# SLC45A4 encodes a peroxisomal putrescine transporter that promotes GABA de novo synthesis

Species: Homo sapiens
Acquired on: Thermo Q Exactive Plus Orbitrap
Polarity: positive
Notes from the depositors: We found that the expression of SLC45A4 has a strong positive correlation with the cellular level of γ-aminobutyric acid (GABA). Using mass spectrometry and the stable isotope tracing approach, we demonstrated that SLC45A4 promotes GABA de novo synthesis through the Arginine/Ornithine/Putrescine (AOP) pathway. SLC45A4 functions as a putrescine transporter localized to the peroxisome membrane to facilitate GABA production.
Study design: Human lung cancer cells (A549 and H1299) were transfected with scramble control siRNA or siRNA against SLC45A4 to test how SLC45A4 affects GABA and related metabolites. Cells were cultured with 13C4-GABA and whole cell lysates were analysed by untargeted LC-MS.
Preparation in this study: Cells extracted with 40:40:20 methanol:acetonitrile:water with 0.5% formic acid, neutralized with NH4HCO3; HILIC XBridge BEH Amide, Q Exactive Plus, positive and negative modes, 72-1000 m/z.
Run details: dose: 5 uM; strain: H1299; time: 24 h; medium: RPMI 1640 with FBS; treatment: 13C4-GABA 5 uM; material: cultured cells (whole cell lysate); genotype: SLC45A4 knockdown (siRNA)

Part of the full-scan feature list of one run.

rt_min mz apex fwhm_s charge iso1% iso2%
9.23 372.943 3.9e4 20 - - -
9.23 283.008 3.7e4 26 - - -
9.23 364.016 5.5e4 31 - - -
9.23 596.903 5.0e4 17 - - -
9.23 197.992 4.2e4 31 - - -
9.24 316.001 6.1e4 26 - - -
9.24 322.990 5.7e4 27 - - -
9.24 105.043 3.9e4 35 - - -
9.26 440.002 6.0e4 33 - - -
9.26 574.921 3.7e4 21 - - -
9.26 474.974 3.4e4 23 - - -
9.26 177.050 4.9e4 8 - - -
9.26 497.960 4.3e4 26 - - -
9.27 219.037 5.8e4 34 - - -
9.27 459.938 5.5e4 29 - - -
9.27 142.006 4.3e4 68 - - -
9.27 380.997 3.7e4 32 - - -
9.27 361.970 4.6e4 29 - - -
9.27 537.983 4.0e4 29 - - -
9.29 223.008 1.2e5 124 - - -
9.31 342.960 3.5e4 21 - - -
9.31 112.087 3.5e4 149 - - -
9.33 578.959 4.6e4 26 - - -
9.35 136.078 6.8e4 7 - - -
9.35 480.979 5.9e4 28 - - -
9.35 420.970 2.6e5 116 1 11 -
9.38 404.993 3.9e4 106 - - -
9.44 245.113 2.0e5 6 1 11 -
9.44 136.078 9.7e4 4 - - -
9.48 218.974 1.6e5 17 - - -
9.48 259.951 1.6e5 16 - - -
9.49 260.001 1.7e5 17 - - -
9.49 136.078 9.3e4 2 - - -
9.49 164.920 3.9e4 25 - - -
9.50 281.933 8.2e4 16 - - -
9.50 142.938 7.8e4 19 - - -
9.50 357.919 6.7e4 13 - - -
9.50 376.963 6.0e4 11 - - -
9.51 282.932 4.4e4 26 - - -
9.51 322.909 4.2e4 16 - - -
9.53 129.102 2.3e5 273 - - -
9.53 279.920 3.9e4 46 - - -
9.53 262.888 3.5e4 14 - - -
9.56 257.932 2.3e5 14 - - -
9.56 274.959 5.0e4 15 - - -
9.56 360.906 4.0e4 13 - - -
9.57 231.097 6.9e4 8 - - -
9.62 652.052 3.7e4 7 - - -
9.63 646.035 9.6e4 7 - - -
9.63 422.035 3.6e4 7 - - -
9.63 349.074 3.4e4 13 - - -
9.63 630.070 1.1e5 7 - - -
9.63 136.078 6.8e4 7 - - -
9.63 668.017 5.1e4 6 - - -
9.63 138.055 3.9e4 20 - - -
9.64 625.114 1.4e5 7 1 23 -
9.65 370.052 3.7e4 14 - - -
9.65 204.086 1.2e5 8 - - -
9.66 436.342 3.8e4 71 - - -
9.67 388.211 5.9e4 76 - - -
9.68 205.082 4.2e4 8 - - -
9.70 136.078 9.3e4 3 - - -
9.70 120.066 3.6e4 75 - - -
9.70 416.373 3.5e4 80 - - -
9.70 332.561 4.2e4 7 - - -
9.70 229.198 3.6e4 76 - - -
9.71 149.060 1.7e5 386 - - -
9.71 189.073 3.7e4 48 - - -
9.71 202.144 3.4e4 382 - - -
9.72 136.078 8.7e4 3 - - -
9.72 666.120 4.7e4 7 - - -
9.72 184.133 3.6e4 203 - - -
9.73 686.097 9.0e4 8 - - -
9.74 406.279 2.1e5 62 1 24 -
9.74 400.518 5.1e4 9 - - -
9.74 702.062 5.0e4 7 - - -
9.74 784.065 4.3e4 8 - - -
9.74 110.072 4.2e4 54 - - -
9.75 351.535 8.3e4 8 - - -
9.77 98.060 3.4e4 390 - - -
9.78 335.073 6.1e4 6 - - -
9.78 384.207 6.0e4 72 - - -
9.80 164.056 4.0e4 14 - - -
9.81 209.153 3.5e4 143 - - -
9.82 191.066 1.1e5 8 - - -
9.82 136.078 5.9e4 7 - - -
9.82 185.117 3.4e4 204 - - -
9.86 111.056 5.6e4 118 - - -
9.87 327.079 7.8e4 7 - - -
9.88 325.043 8.2e4 12 - - -
9.88 101.079 4.3e4 76 - - -
9.94 405.009 6.0e4 11 - - -
9.94 605.008 4.7e4 8 - - -
9.94 112.051 3.7e4 18 - - -
9.94 212.043 1.8e5 8 - - -
9.94 584.088 1.7e5 10 1 22 -
9.94 315.058 6.1e4 12 - - -
9.95 589.044 6.1e4 8 - - -
9.96 422.035 7.6e4 10 - - -
10.01 198.185 4.6e4 159 - - -
10.03 130.123 3.5e4 160 - - -
10.05 147.080 3.5e4 202 - - -
10.06 338.341 6.6e4 74 - - -
10.09 251.979 3.5e4 69 - - -
10.10 365.135 5.8e4 360 - - -
10.15 337.983 8.0e4 123 - - -
10.17 108.056 5.0e4 60 - - -
10.17 333.152 3.9e4 200 - - -
10.17 112.076 3.4e4 186 - - -
10.18 136.078 4.2e4 11 - - -
10.20 170.117 5.6e4 788 - - -
10.22 383.203 2.7e5 82 - - -
10.22 118.065 3.5e4 196 - - -
10.22 301.212 3.5e4 201 - - -
10.23 296.957 8.4e4 83 - - -
10.23 224.979 5.6e4 80 - - -
10.24 362.928 4.6e4 58 - - -
10.31 460.962 3.7e4 62 - - -
10.32 233.078 6.2e4 228 - - -
10.34 337.104 7.0e4 194 - - -
10.34 299.110 4.1e4 182 - - -
10.34 136.078 4.0e4 7 - - -
10.44 428.036 2.0e5 38 - - -
10.45 263.087 4.3e4 9 - - -
10.46 265.956 5.5e4 96 - - -
10.47 520.917 3.5e4 60 - - -
10.50 261.109 1.7e5 375 - - -
10.50 378.960 8.5e4 70 - - -
10.52 170.058 7.8e4 21 - - -
10.56 502.973 6.1e4 75 - - -
10.57 249.071 4.9e4 11 - - -
10.62 203.150 4.9e4 22 - - -
10.79 156.042 7.9e4 28 - - -
11.02 376.973 6.0e4 64 - - -
11.07 399.144 5.2e4 25 - - -
11.07 422.035 5.2e4 26 - - -
11.08 401.050 8.6e4 10 - - -
11.08 598.067 6.6e4 9 - - -
11.08 423.031 5.2e4 10 - - -
11.09 344.058 2.0e5 10 - - -
11.10 366.040 4.2e4 10 - - -
11.11 479.983 3.4e4 8 - - -
11.21 417.949 4.6e4 71 - - -
11.22 373.175 4.9e4 168 - - -
11.23 316.952 4.2e4 63 - - -
11.24 279.005 1.6e5 83 - - -
11.24 316.961 5.9e4 48 - - -
11.24 260.010 5.6e4 66 - - -
11.25 297.916 1.1e5 61 - - -
11.26 275.934 7.1e4 58 - - -
11.26 177.957 5.8e4 85 - - -
11.28 237.978 1.9e5 188 - - -
11.29 335.946 7.5e4 72 - - -
11.34 149.128 5.5e4 128 - - -
11.36 401.206 1.3e5 187 - - -
11.46 376.923 1.3e5 79 - - -
11.47 449.337 6.4e4 195 - - -
11.48 179.155 9.6e4 41 - - -
11.50 218.934 9.9e4 246 - - -
11.52 281.942 4.9e4 270 - - -
11.52 398.905 8.3e4 153 - - -
11.57 173.078 5.5e4 163 - - -
11.76 529.986 4.5e4 27 - - -
11.77 508.002 2.6e5 36 - - -
11.82 509.006 3.6e4 26 - - -
11.90 117.114 4.6e4 149 - - -
11.94 291.097 6.7e4 36 - - -
11.97 194.133 2.2e5 35 - - -
11.97 176.116 4.6e4 26 - - -
11.97 313.088 3.7e4 33 - - -
12.00 215.112 2.6e5 39 - - -
12.01 206.055 2.5e5 39 - - -
12.01 192.123 1.6e5 34 - - -
12.01 127.098 1.2e5 34 - - -
12.02 323.067 4.7e4 35 - - -
12.04 335.181 6.6e4 158 - - -
12.04 112.087 6.4e4 95 - - -
12.04 128.174 4.7e4 39 - - -
12.04 282.041 6.7e4 41 - - -
12.05 180.109 6.0e4 151 - - -
12.06 129.158 2.7e5 41 - - -
12.06 130.098 2.0e5 38 - - -
12.06 127.143 9.8e4 40 - - -
12.06 195.134 3.6e4 28 - - -
12.07 228.037 3.6e4 42 - - -
12.07 237.093 3.4e4 39 - - -
12.08 373.100 6.1e4 39 - - -
12.09 332.124 4.4e4 37 - - -
12.13 420.278 9.0e4 162 - - -
12.13 111.148 2.0e5 40 - - -
12.14 364.044 6.5e4 41 - - -
12.16 102.092 2.5e5 63 - - -
12.16 186.077 3.8e4 33 - - -
12.18 120.102 2.8e5 44 - - -
12.18 119.118 5.0e4 48 - - -
12.19 129.114 3.6e4 33 - - -
12.25 178.123 4.2e4 230 - - -
12.29 286.248 4.0e4 164 - - -
12.29 342.238 3.5e4 174 - - -
12.46 121.124 1.2e5 40 - - -
12.46 140.138 7.1e4 38 - - -
12.48 140.141 5.2e4 35 - - -
12.50 402.210 3.6e4 200 - - -
12.51 502.002 7.3e4 27 - - -
12.57 121.102 5.5e4 35 - - -
12.57 138.128 1.4e5 36 - - -
12.58 133.097 1.5e5 45 - - -
12.59 76.103 3.5e4 38 - - -
12.63 613.158 4.8e4 13 - - -
12.65 91.114 5.2e4 35 - - -
12.71 138.136 7.9e4 16 - - -
12.72 147.113 8.8e4 28 - - -
12.72 253.131 3.4e4 20 - - -
12.73 110.142 4.4e4 20 - - -
12.76 92.131 7.7e4 20 - - -
12.88 483.991 3.4e4 27 - - -
12.88 260.044 1.4e5 40 - - -
12.93 240.999 4.4e4 43 - - -
12.94 219.017 4.4e4 34 - - -
12.97 189.159 3.6e4 26 - - -
12.98 246.181 3.8e4 12 - - -
12.98 458.926 3.5e4 69 - - -
13.03 502.973 6.4e4 64 - - -
13.03 202.056 4.2e4 48 - - -
13.06 203.223 6.4e4 47 - - -
13.13 480.909 4.3e4 49 - - -
13.21 257.932 4.3e4 9 - - -
13.23 112.051 4.9e4 96 - - -
13.31 260.001 3.9e4 48 - - -
13.34 259.951 5.6e4 19 - - -
13.34 297.907 4.3e4 17 - - -
13.34 142.938 1.3e5 19 - - -
13.36 218.975 4.5e4 18 - - -
13.36 161.128 9.7e4 12 - - -
13.36 144.102 4.1e4 110 - - -
13.38 262.897 5.0e4 19 - - -
13.40 388.211 3.6e4 121 - - -
13.50 262.907 1.2e5 67 - - -
13.50 338.892 7.3e4 81 - - -
13.50 247.093 4.4e4 113 - - -
13.53 240.925 4.3e4 49 - - -
13.62 360.874 4.7e4 81 - - -
13.72 382.940 5.6e4 243 - - -
13.73 236.944 4.0e4 128 - - -
13.76 300.937 2.3e5 319 - - -
13.78 322.919 9.2e4 278 - - -
13.98 240.916 4.2e4 199 - - -
14.01 185.128 5.1e4 27 - - -
14.05 369.249 6.0e4 24 - - -
14.08 220.925 7.7e4 138 - - -
14.36 413.266 3.4e4 135 - - -
14.37 338.341 5.9e4 134 - - -
14.38 243.158 4.8e4 17 - - -
14.72 157.133 9.2e4 2 - - -
14.72 115.123 7.8e4 4 - - -
14.72 182.165 5.0e4 2 - - -
14.72 158.117 4.5e4 65 - - -
14.75 130.159 1.6e5 140 - - -
14.84 337.983 3.4e4 146 - - -
15.07 182.165 4.0e4 6 - - -
15.11 362.928 3.4e4 130 - - -
15.18 107.967 5.5e4 112 - - -
15.32 344.984 2.7e5 110 - - -
15.36 302.973 2.1e5 126 - - -
15.41 384.976 3.8e4 55 - - -
15.42 286.942 1.0e5 116 - - -
15.42 368.945 4.7e4 59 - - -
15.43 344.901 3.4e4 150 - - -
15.44 157.083 4.8e4 153 - - -
15.45 247.004 9.9e4 143 - - -
15.45 263.984 7.1e4 140 - - -
15.47 460.962 4.2e4 90 - - -
15.52 426.987 1.4e5 81 - - -
15.58 988.309 4.4e4 3 - - -
15.59 502.973 8.2e4 75 - - -
15.60 618.072 4.7e4 5 - - -
15.61 617.947 4.0e4 6 - - -
15.61 706.225 4.0e4 7 - - -
15.61 617.822 3.6e4 7 - - -
15.62 180.109 6.6e4 65 - - -
15.62 988.109 4.1e4 4 - - -
15.62 618.198 4.1e4 6 - - -
15.66 204.016 4.5e4 23 - - -
15.66 176.023 3.7e4 39 - - -
15.67 219.017 4.8e4 16 - - -
15.68 198.989 1.6e5 141 - - -
15.68 496.956 6.0e4 22 - - -
15.69 218.033 2.7e5 24 1 8 -
15.69 278.955 7.7e4 289 - - -
15.70 184.045 1.3e5 22 - - -
15.70 202.056 4.3e4 24 - - -
15.70 323.002 3.4e4 53 - - -
15.70 158.996 1.2e5 21 - - -
15.71 260.044 1.4e5 19 - - -
15.72 117.114 5.9e4 61 - - -
15.72 116.986 5.0e4 27 - - -
15.73 177.007 8.0e4 20 - - -
15.73 146.165 7.9e4 22 - - -
15.75 203.223 8.0e4 19 - - -
15.75 240.999 5.0e4 21 - - -
15.76 259.951 5.7e4 16 - - -
15.76 322.909 4.9e4 23 - - -
15.76 281.933 4.2e4 15 - - -
15.78 90.092 1.2e5 617 - - -
15.78 218.975 3.5e4 19 - - -
15.80 139.050 1.1e5 150 - - -
15.80 252.144 6.5e4 156 - - -
15.82 133.097 6.3e4 132 - - -
15.82 128.071 4.3e4 161 - - -
15.83 193.130 2.3e5 9 - - -
15.84 184.073 2.4e5 8 - - -
15.84 206.139 8.4e4 158 - - -
15.84 164.092 4.5e4 163 - - -
15.85 327.141 7.3e4 48 - - -
15.85 234.170 6.9e4 145 - - -
15.85 404.922 4.7e4 177 - - -
15.87 175.119 1.5e5 92 - - -
15.90 262.907 1.1e5 36 - - -
15.90 180.904 3.8e4 70 - - -
15.91 262.897 4.7e4 98 - - -
15.92 116.071 1.3e5 144 - - -
15.92 205.068 7.7e4 124 - - -
15.92 154.102 5.3e4 53 - - -
15.92 166.107 4.6e4 345 - - -
15.92 271.078 5.0e4 106 - - -
15.92 284.888 3.9e4 41 - - -
15.92 240.925 3.8e4 28 - - -
15.94 353.229 4.6e4 130 - - -
15.94 156.077 1.4e5 96 - - -
15.96 246.933 4.5e4 134 - - -
16.01 242.907 6.1e4 118 - - -
16.04 220.925 1.3e5 104 - - -
16.05 300.891 4.0e4 29 - - -
16.06 305.159 3.9e4 138 - - -
16.07 155.106 3.8e4 159 - - -
16.08 714.641 4.9e4 8 - - -
16.10 714.724 5.2e4 8 - - -
16.10 714.808 5.1e4 6 - - -
16.10 714.557 4.0e4 8 - - -
16.26 286.216 1.9e5 216 - - -
16.27 164.115 3.5e4 453 - - -
16.39 141.091 3.4e4 156 - - -
16.49 135.080 4.1e4 163 - - -
16.62 228.159 4.2e4 169 - - -
16.80 146.081 1.8e5 594 - - -
16.89 266.123 3.4e4 136 - - -
16.93 157.133 8.1e4 106 - - -
16.96 113.108 1.4e5 186 - - -
16.96 135.084 4.4e4 156 - - -
17.07 130.086 8.0e4 703 - - -
17.09 343.144 3.6e4 27 - - -
17.12 272.200 7.7e4 216 - - -
17.12 131.118 1.4e5 381 - - -
17.16 113.071 5.1e4 611 - - -
17.28 185.117 3.8e4 150 - - -
17.29 167.107 5.1e4 157 - - -
17.36 324.216 3.9e4 140 - - -
17.39 152.128 8.6e4 151 - - -
17.40 174.112 4.2e4 190 - - -
17.45 189.073 1.1e5 141 - - -
17.54 112.076 3.5e4 186 - - -
17.55 330.263 6.5e4 149 - - -
17.60 225.109 5.0e4 141 - - -
17.65 164.920 1.3e5 151 - - -
17.66 257.099 5.8e4 157 - - -
17.70 384.976 3.9e4 72 - - -
17.71 368.945 5.0e4 93 - - -
17.75 246.923 4.4e4 58 - - -
17.75 124.097 4.4e4 139 - - -
17.76 144.063 6.1e4 66 - - -
17.78 186.995 2.2e5 140 - - -
17.84 247.226 1.1e5 156 - - -
17.86 327.008 1.5e5 148 - - -
17.86 287.220 5.6e4 215 - - -
17.86 107.071 4.5e4 167 - - -
17.87 301.141 7.2e4 149 - - -
17.88 304.284 3.6e4 51 - - -
17.89 264.253 1.3e5 287 - - -
17.89 413.266 7.0e4 26 1 34 -
17.89 331.002 5.2e4 84 - - -
17.90 338.341 2.2e5 15 - - -
17.91 304.248 1.2e5 153 - - -
17.91 211.096 1.1e5 151 - - -
17.91 360.323 3.8e4 13 - - -
17.93 396.394 6.5e4 14 - - -
17.93 339.345 5.5e4 13 - - -
17.94 186.912 8.4e4 156 - - -
17.94 186.149 3.8e4 262 - - -
17.96 182.117 8.3e4 256 - - -
17.97 292.959 3.9e4 59 - - -
17.98 194.147 6.2e4 310 - - -
17.99 210.956 1.1e5 83 - - -
17.99 150.112 7.7e4 701 - - -
17.99 447.346 3.6e4 14 - - -
18.00 230.247 2.2e5 24 - - -
18.00 240.131 1.0e5 334 - - -
18.02 268.915 4.0e4 66 - - -
18.02 172.133 5.2e4 293 - - -
18.02 226.904 4.8e4 80 - - -
18.04 237.196 6.0e4 38 - - -
